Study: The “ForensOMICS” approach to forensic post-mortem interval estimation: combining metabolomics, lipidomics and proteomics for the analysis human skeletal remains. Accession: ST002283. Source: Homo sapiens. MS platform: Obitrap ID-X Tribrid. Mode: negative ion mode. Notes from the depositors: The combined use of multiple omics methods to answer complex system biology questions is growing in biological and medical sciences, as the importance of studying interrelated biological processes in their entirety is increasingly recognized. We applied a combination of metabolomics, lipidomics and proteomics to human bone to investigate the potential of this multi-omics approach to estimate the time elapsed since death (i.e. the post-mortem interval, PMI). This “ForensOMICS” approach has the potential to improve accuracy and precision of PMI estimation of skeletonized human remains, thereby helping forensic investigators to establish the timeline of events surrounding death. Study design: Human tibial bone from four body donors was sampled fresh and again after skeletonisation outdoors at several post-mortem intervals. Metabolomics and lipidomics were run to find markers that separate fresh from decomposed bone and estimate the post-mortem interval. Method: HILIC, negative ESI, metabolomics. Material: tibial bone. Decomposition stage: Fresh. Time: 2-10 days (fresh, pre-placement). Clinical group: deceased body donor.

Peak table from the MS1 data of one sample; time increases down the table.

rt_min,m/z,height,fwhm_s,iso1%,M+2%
1.70,399.186,1.2e5,8,-,-
1.70,438.234,1.2e5,7,-,-
1.70,380.192,1.2e5,6,-,-
1.70,400.218,1.1e5,6,-,-
1.70,352.197,1.1e5,4,-,-
1.70,553.297,1.0e5,7,-,-
1.70,651.346,9.7e4,9,-,-
1.70,529.298,9.5e4,9,-,-
1.70,445.206,9.5e4,8,-,-
1.70,379.247,9.3e4,5,-,-
1.70,606.322,9.3e4,6,-,-
1.70,469.277,9.1e4,8,-,-
1.70,491.212,9.0e4,6,-,-
1.70,598.319,8.6e4,7,-,-
1.70,359.221,8.4e4,6,-,-
1.70,415.181,8.0e4,7,-,-
1.70,388.218,8.0e4,10,-,-
1.70,437.214,7.5e4,8,-,-
1.70,580.307,7.4e4,7,-,-
1.70,390.162,7.2e4,5,-,-
1.70,654.345,7.1e4,4,-,-
1.70,435.235,6.9e4,4,-,-
1.70,391.160,6.7e4,3,-,-
1.70,660.297,6.0e4,5,-,-
1.70,720.369,5.5e4,7,-,-
1.71,456.245,1.4e5,9,-,-
1.71,359.192,1.3e5,7,-,-
1.71,384.224,1.2e5,6,-,-
1.71,634.318,1.1e5,4,-,-
1.71,492.270,1.1e5,3,-,-
1.71,500.271,1.0e5,7,-,-
1.71,493.276,1.0e5,5,-,-
1.71,546.281,9.9e4,3,-,-
1.71,486.255,9.4e4,7,-,-
1.71,413.202,8.8e4,7,-,-
1.71,640.329,8.5e4,6,-,-
1.71,551.281,8.5e4,7,-,-
1.71,392.974,8.2e4,5,-,-
1.71,718.119,8.1e4,2,-,-
1.71,625.331,7.6e4,8,-,-
1.71,462.195,6.8e4,3,-,-
1.71,589.321,6.8e4,3,-,-
1.71,543.313,6.4e4,6,-,-
1.71,514.249,5.4e4,4,-,-
1.71,376.182,5.3e4,3,-,-
1.71,660.361,4.3e4,3,-,-
1.72,371.192,1.8e5,9,-,-
1.72,605.317,1.2e5,4,-,-
1.72,506.988,1.1e5,4,-,-
1.72,410.239,8.6e4,9,-,-
1.72,464.212,7.4e4,7,-,-
1.72,476.213,6.8e4,9,-,-
1.72,379.196,6.3e4,8,-,-
1.72,363.179,5.6e4,11,-,-
1.72,665.361,5.6e4,6,-,-
1.72,411.186,5.4e4,9,-,-
1.72,426.234,1.6e5,8,-,-
1.72,520.264,1.2e5,4,-,-
1.72,521.168,1.0e5,4,-,-
1.72,594.322,8.9e4,9,-,-
1.72,383.168,8.7e4,2,-,-
1.72,522.982,7.8e4,6,-,-
1.72,409.207,6.2e4,11,-,-
1.72,368.228,5.6e4,8,-,-
1.72,553.334,4.8e4,8,-,-
1.72,514.287,4.4e4,5,-,-
1.73,470.260,1.9e5,9,-,-
1.73,548.296,1.7e5,5,37,-
1.73,353.181,1.6e5,8,-,-
1.73,468.244,1.6e5,7,-,-
1.73,591.338,1.6e5,4,-,-
1.73,397.207,1.5e5,9,-,-
1.73,355.228,1.5e5,4,39,-
1.73,579.342,1.5e5,3,-,-
1.73,523.287,1.4e5,7,-,-
1.73,385.207,1.4e5,10,-,-
1.73,605.354,1.3e5,4,-,-
1.73,444.244,1.3e5,7,-,-
1.73,593.357,1.3e5,4,-,-
1.73,532.302,1.3e5,4,-,-
1.73,520.302,1.2e5,5,-,-
1.73,448.218,1.1e5,7,-,-
1.73,619.334,1.1e5,5,-,-
1.73,412.255,1.0e5,4,-,-
1.73,458.260,1.0e5,8,-,-
1.73,562.312,9.9e4,5,-,-
1.73,642.344,9.8e4,7,-,-
1.73,427.217,9.4e4,7,-,-
1.73,563.309,9.0e4,5,-,-
1.73,611.311,8.9e4,9,-,-
1.73,603.338,8.9e4,4,-,-
1.73,487.286,8.7e4,8,-,-
1.73,537.302,8.6e4,9,-,-
1.73,600.335,8.4e4,6,-,-
1.73,527.318,8.0e4,8,-,-
1.73,390.198,8.0e4,3,-,-
1.73,538.296,7.9e4,10,-,-
1.73,578.306,7.9e4,3,-,-
1.73,563.344,7.8e4,5,-,-
1.73,452.249,7.6e4,8,-,-
1.73,656.360,7.4e4,4,-,-
1.73,690.408,7.4e4,7,-,-
1.73,480.244,7.3e4,8,-,-
1.73,450.233,7.2e4,9,-,-
1.73,579.310,7.1e4,4,-,-
1.73,723.502,7.1e4,4,-,-
1.73,662.377,7.0e4,5,-,-
1.73,681.456,6.9e4,5,-,-
1.73,431.190,6.6e4,7,-,-
1.73,447.222,6.5e4,6,-,-
1.73,648.363,6.0e4,3,-,-
1.73,508.269,5.9e4,4,-,-
1.73,535.320,4.8e4,3,-,-
1.73,407.191,4.7e4,5,-,-
1.74,355.197,1.9e5,9,-,-
1.74,369.213,1.7e5,10,-,-
1.74,367.197,1.4e5,7,-,-
1.74,511.287,1.4e5,6,-,-
1.74,522.283,1.3e5,4,-,-
1.74,472.276,1.1e5,7,-,-
1.74,535.019,1.1e5,5,-,-
1.74,576.278,1.0e5,9,-,-
1.74,414.234,9.8e4,7,-,-
1.74,361.237,9.1e4,11,-,-
1.74,550.313,9.1e4,5,-,-
1.74,494.289,8.4e4,5,-,-
1.74,551.316,8.0e4,7,-,-
1.74,411.222,7.3e4,8,-,-
1.74,555.312,7.3e4,10,-,-
1.74,433.206,7.0e4,7,-,-
1.74,717.482,7.0e4,5,-,-
1.74,634.351,6.9e4,6,-,-
1.74,365.181,6.8e4,5,-,-
1.74,387.273,6.6e4,8,-,-
1.74,403.218,6.5e4,5,-,-
1.74,499.287,6.3e4,8,-,-
1.74,482.260,6.2e4,9,-,-
1.74,428.249,6.2e4,9,-,-
1.74,357.213,5.9e4,7,-,-
1.74,484.276,5.9e4,9,-,-
1.74,468.281,5.8e4,8,-,-
1.74,366.213,5.7e4,7,-,-
1.74,664.394,5.7e4,4,-,-
1.74,464.249,5.4e4,6,-,-
1.74,551.349,5.1e4,8,-,-
1.74,599.340,5.1e4,3,-,-
1.74,496.238,4.9e4,5,-,-
1.74,407.205,4.0e4,4,-,-
1.74,577.359,4.0e4,4,-,-
1.75,373.207,2.0e5,7,-,-
1.75,562.954,1.4e5,5,-,-
1.75,440.250,1.4e5,8,-,-
1.75,444.281,1.2e5,7,-,-
1.75,424.254,8.9e4,4,-,-
1.75,401.239,8.7e4,9,-,-
1.75,415.218,8.6e4,7,-,-
1.75,508.304,8.6e4,5,-,-
1.75,536.298,8.4e4,7,-,-
1.75,513.341,8.3e4,7,-,-
1.75,613.355,7.6e4,6,-,-
1.75,375.273,6.8e4,8,-,-
1.75,353.218,6.8e4,8,-,-
1.75,466.265,6.6e4,8,-,-
1.75,512.271,6.3e4,8,-,-
1.75,585.324,6.3e4,9,-,-
1.75,624.369,6.1e4,9,-,-
1.75,654.381,5.5e4,3,-,-
1.75,534.234,4.7e4,4,-,-
1.75,557.329,4.4e4,4,-,-
1.75,436.254,4.2e4,7,-,-
1.75,417.234,3.9e4,4,-,-
1.76,399.223,1.5e5,8,-,-
1.76,495.292,1.1e5,7,-,-
1.76,383.228,1.0e5,9,-,-
1.76,619.371,1.0e5,4,-,-
1.76,564.329,9.4e4,7,-,-
1.76,442.265,9.1e4,6,-,-
1.76,635.364,8.3e4,7,-,-
1.76,607.372,8.3e4,7,-,-
1.76,426.270,8.2e4,8,-,-
1.76,548.334,7.8e4,6,-,-
1.76,387.223,7.6e4,8,-,-
1.76,420.281,7.5e4,12,-,-
1.76,429.233,7.4e4,6,-,-
1.76,522.320,7.3e4,6,51,-
1.76,398.275,6.7e4,5,-,-
1.76,597.421,6.5e4,7,-,-
1.76,621.387,6.3e4,5,-,-
1.76,511.325,6.3e4,4,-,-
1.76,443.249,6.1e4,8,-,-
1.76,513.302,6.0e4,8,-,-
1.76,593.322,5.7e4,4,-,-
1.76,567.313,5.1e4,5,-,-
1.76,402.234,4.9e4,4,-,-
1.76,650.415,4.5e4,4,-,-
1.76,649.382,3.9e4,4,-,-
1.77,536.335,1.1e5,5,-,-
1.77,568.307,8.5e4,11,-,-
1.77,430.265,5.6e4,8,-,-
1.77,371.228,5.3e4,6,-,-
1.78,552.310,1.0e5,6,-,-
1.78,381.212,1.0e5,9,-,-
1.78,454.265,9.2e4,11,-,-
1.78,423.221,8.1e4,6,-,-
1.78,639.376,6.1e4,8,-,-
1.78,509.307,5.3e4,8,-,-
1.78,539.318,4.8e4,7,-,-
1.78,450.275,4.8e4,8,-,-
1.78,535.364,4.3e4,8,-,-
1.78,564.281,3.7e4,5,-,-
1.79,427.254,9.5e4,7,-,-
1.79,500.307,7.6e4,8,-,-
1.79,625.361,6.0e4,7,-,-
1.79,636.402,4.6e4,8,-,-
1.80,401.121,1.6e5,6,-,-
1.80,643.441,1.0e5,9,-,-
1.80,582.321,8.2e4,11,-,-
1.80,623.342,8.0e4,5,-,-
1.80,413.117,6.6e4,5,-,-
1.80,566.327,6.5e4,9,-,-
1.80,391.197,6.3e4,7,-,-
1.80,540.308,5.5e4,4,-,-
1.80,607.407,5.4e4,5,-,-
1.80,663.435,5.2e4,6,-,-
1.80,358.197,5.1e4,5,-,-
1.80,557.199,5.1e4,5,-,-
1.80,429.270,4.7e4,8,-,-
1.80,695.439,4.6e4,6,-,-
1.80,459.259,4.6e4,4,-,-
1.80,481.145,4.6e4,6,-,-
1.80,591.376,4.3e4,4,-,-
1.80,482.296,4.3e4,4,-,-
1.80,473.275,4.3e4,6,-,-
1.80,647.402,4.1e4,4,-,-
1.80,712.467,4.0e4,4,-,-
1.80,435.236,4.0e4,5,-,-
1.80,558.999,4.0e4,5,-,-
1.80,453.231,3.9e4,6,-,-
1.80,425.238,3.6e4,5,-,-
1.80,381.161,3.5e4,4,-,-
1.81,379.208,1.9e5,8,28,-
1.81,499.237,1.8e5,8,-,-
1.81,433.126,1.8e5,5,-,-
1.81,415.254,1.6e5,8,-,-
1.81,369.249,1.3e5,7,-,-
1.81,539.356,1.2e5,19,41,-
1.81,537.095,1.0e5,6,-,-
1.81,565.332,9.3e4,9,-,-
1.81,709.451,8.9e4,9,-,-
1.81,472.312,8.2e4,5,-,-
1.81,447.258,8.1e4,8,-,-
1.81,397.243,8.0e4,8,-,-
1.81,395.228,7.8e4,8,-,-
1.81,635.403,6.7e4,5,-,-
1.81,398.227,6.6e4,9,-,-
1.81,605.082,6.6e4,5,-,-
1.81,645.325,6.4e4,4,-,-
1.81,550.350,5.8e4,9,-,-
1.81,567.225,5.7e4,4,-,-
1.81,651.413,5.7e4,8,-,-
1.81,582.356,5.5e4,4,-,-
1.81,612.329,5.3e4,4,-,-
1.81,445.243,5.0e4,8,-,-
1.81,554.324,4.9e4,6,-,-
1.81,667.408,4.8e4,6,-,-
1.81,372.211,4.3e4,5,-,-
1.81,605.392,4.3e4,6,-,-
1.81,510.879,4.2e4,6,-,-
1.81,373.244,3.8e4,5,-,-
1.81,454.301,3.8e4,6,-,-
1.81,377.159,3.6e4,5,-,-
1.82,651.103,1.7e5,6,31,-
1.82,469.108,1.5e5,6,-,-
1.82,489.212,1.3e5,5,-,-
1.82,719.090,1.1e5,7,-,-
1.82,551.196,1.1e5,7,-,-
1.82,387.259,9.5e4,5,-,-
1.82,413.238,9.0e4,9,-,-
1.82,531.103,8.0e4,4,-,-
1.82,446.904,7.7e4,6,-,-
1.82,569.100,7.4e4,5,-,-
1.82,367.233,6.7e4,6,-,-
1.82,537.339,6.7e4,8,-,-
1.82,431.030,6.7e4,20,-,-
1.82,449.212,6.5e4,6,-,-
1.82,603.375,6.1e4,8,-,-
1.82,358.991,6.0e4,8,-,-
1.82,557.366,5.9e4,9,-,-
1.82,637.087,5.6e4,5,-,-
1.82,585.360,5.3e4,12,-,-
1.82,792.856,4.8e4,7,-,-
1.82,359.146,4.2e4,4,-,-
1.82,364.186,4.2e4,5,-,-
1.82,363.202,4.1e4,6,-,-
1.82,478.263,3.5e4,6,-,-
1.83,378.916,1.4e5,6,-,-
1.83,501.113,1.2e5,5,-,-
1.83,724.869,1.1e5,6,-,-
1.83,559.022,1.1e5,6,-,-
1.83,383.240,9.0e4,6,-,-
1.83,375.040,8.6e4,4,-,-
1.83,429.247,8.3e4,9,-,-
1.83,787.077,8.1e4,5,-,-
1.83,672.856,7.8e4,5,-,-
1.83,413.157,7.3e4,6,-,-
1.83,681.423,7.1e4,6,-,-
1.83,610.352,7.1e4,6,-,-
1.83,361.198,6.9e4,5,-,-
1.83,596.372,6.8e4,4,-,-
1.83,498.291,6.7e4,8,-,-
1.83,599.090,6.7e4,3,-,-
1.83,568.340,6.4e4,6,-,-
1.83,403.208,6.3e4,4,-,-
1.83,514.891,6.1e4,9,-,-
1.83,432.267,5.9e4,9,-,-
1.83,567.175,5.6e4,5,-,-
1.83,357.012,5.5e4,12,-,-
1.83,740.844,5.0e4,5,-,-
1.83,455.285,4.6e4,6,-,-
1.83,441.233,4.5e4,8,-,-
1.83,589.359,4.4e4,3,-,-
1.83,374.905,4.4e4,4,-,-
1.83,405.225,4.3e4,8,-,-
1.83,562.350,3.9e4,6,-,-
1.83,650.865,3.7e4,6,-,-
1.84,656.882,1.7e5,8,-,-
1.84,431.200,1.4e5,5,27,-
1.84,385.244,1.0e5,6,-,-
1.84,377.002,8.8e4,7,33,-
1.84,447.196,8.6e4,8,-,-
1.84,395.128,7.1e4,3,-,-
1.84,463.115,6.0e4,5,-,-
1.84,435.200,4.6e4,8,-,-
1.84,397.280,4.5e4,6,-,-
1.84,525.341,3.8e4,14,-,-
1.84,703.150,3.6e4,5,-,-
1.85,468.895,1.4e5,6,-,-
1.85,536.882,1.3e5,6,-,-
1.85,443.285,1.0e5,6,-,-
1.85,604.869,1.0e5,8,-,-
1.85,400.907,1.0e5,7,-,-
1.85,499.188,8.0e4,3,-,-
1.85,463.325,7.7e4,11,39,-
1.85,354.202,7.4e4,8,-,-
1.85,855.064,5.4e4,6,-,-
1.85,470.296,4.9e4,6,-,-
1.85,515.182,4.2e4,5,-,-
1.85,521.912,4.0e4,3,-,-
1.85,457.301,3.8e4,5,-,-
1.85,595.256,3.6e4,6,-,-
1.85,411.258,3.6e4,5,-,-
1.85,451.228,3.5e4,3,-,-
1.86,582.878,5.5e4,6,-,-
1.86,609.457,4.5e4,6,-,-
1.86,442.892,4.3e4,7,-,-
1.87,549.199,1.6e5,9,-,-
1.87,440.996,1.2e5,7,-,-
1.87,487.001,8.9e4,7,-,-
1.87,869.079,5.3e4,6,-,-
1.88,441.250,1.6e5,9,-,-
1.88,733.106,1.2e5,5,-,-
1.88,359.185,1.1e5,11,-,-
1.88,423.007,9.8e4,8,-,-
1.88,462.160,9.7e4,7,-,-
1.88,801.093,7.7e4,6,-,-
1.88,477.131,6.0e4,6,-,-
1.88,580.323,5.8e4,9,-,-
1.88,659.339,5.6e4,7,-,-
1.88,415.290,5.2e4,5,-,-
1.88,573.328,4.3e4,10,-,-
1.88,665.428,3.9e4,4,-,-
1.89,665.119,1.4e5,7,-,-
1.89,429.152,9.2e4,7,-,-
1.89,433.010,9.1e4,12,39,-
1.89,497.139,8.3e4,5,-,-
1.89,637.357,7.3e4,9,38,-
1.89,545.118,5.0e4,8,-,-
1.89,417.217,4.1e4,6,-,-
1.89,749.080,3.9e4,5,-,-
1.89,505.049,3.6e4,11,-,-
1.90,491.321,6.6e4,5,32,-
1.90,409.144,6.5e4,5,-,-
1.90,478.228,4.4e4,5,37,-
1.90,809.329,3.7e4,4,-,-
1.90,681.092,3.6e4,5,-,-
1.91,395.242,1.8e5,6,28,-
1.91,541.372,1.6e5,20,-,-
1.91,651.373,1.6e5,4,44,-
1.91,485.277,1.2e5,6,-,-
1.91,771.542,9.6e4,5,45,-
1.91,673.355,9.4e4,5,42,-
1.91,625.451,8.8e4,5,50,-
1.91,510.233,7.7e4,5,-,-
1.91,445.131,5.9e4,6,-,-
1.91,741.342,5.6e4,4,-,-
1.91,641.348,4.2e4,4,-,-
1.91,679.441,3.8e4,7,-,-
1.91,620.370,3.7e4,3,-,-
1.91,739.537,3.7e4,3,-,-
1.91,591.114,3.6e4,4,-,-
